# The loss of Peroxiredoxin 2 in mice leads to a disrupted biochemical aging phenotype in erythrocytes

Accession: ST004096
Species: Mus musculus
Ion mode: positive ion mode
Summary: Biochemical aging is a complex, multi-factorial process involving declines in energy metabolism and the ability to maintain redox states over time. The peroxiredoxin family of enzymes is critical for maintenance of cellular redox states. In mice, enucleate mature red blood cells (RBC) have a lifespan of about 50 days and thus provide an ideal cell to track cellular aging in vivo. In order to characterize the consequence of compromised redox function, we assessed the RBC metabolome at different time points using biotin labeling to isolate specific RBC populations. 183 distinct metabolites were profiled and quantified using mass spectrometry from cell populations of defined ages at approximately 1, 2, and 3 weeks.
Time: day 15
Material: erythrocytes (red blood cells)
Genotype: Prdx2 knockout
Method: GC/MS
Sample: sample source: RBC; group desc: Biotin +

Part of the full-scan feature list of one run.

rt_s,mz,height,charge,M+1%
195,132.6,6.1e4,-,-
196,146.3,1.6e5,-,-
196,96.1,1.3e5,-,-
196,87.0,6.9e4,-,-
196,97.1,1.0e5,-,-
196,242.1,6.4e4,-,-
197,149.1,1.9e5,-,-
197,209.1,9.1e4,-,-
197,133.3,6.1e4,-,-
197,150.5,1.2e5,-,-
197,282.1,7.5e4,-,-
197,95.1,2.5e5,-,-
197,93.0,2.3e5,1,14
197,153.0,2.0e5,-,-
197,158.3,1.1e5,-,-
197,187.2,1.1e5,-,-
197,92.1,8.0e4,-,-
197,283.2,6.6e4,-,-
198,117.1,1.5e5,-,-
198,83.1,1.0e5,-,-
198,280.7,6.7e4,-,-
198,61.2,6.7e4,-,-
198,68.4,1.0e5,-,-
198,115.1,8.5e4,-,-
198,142.3,7.2e4,-,-
198,88.1,1.2e5,-,-
198,205.5,1.0e5,-,-
198,128.2,6.1e4,-,-
198,221.0,6.3e4,-,-
199,208.1,2.4e5,-,-
199,205.1,1.2e5,-,-
199,60.0,8.0e4,-,-
199,196.1,1.1e5,1,20
199,68.1,9.8e4,-,-
200,281.9,6.2e4,-,-
201,267.1,6.5e4,-,-
201,99.1,1.6e5,-,-
201,209.0,6.8e4,-,-
201,104.1,9.7e4,-,-
202,51.2,9.2e4,-,-
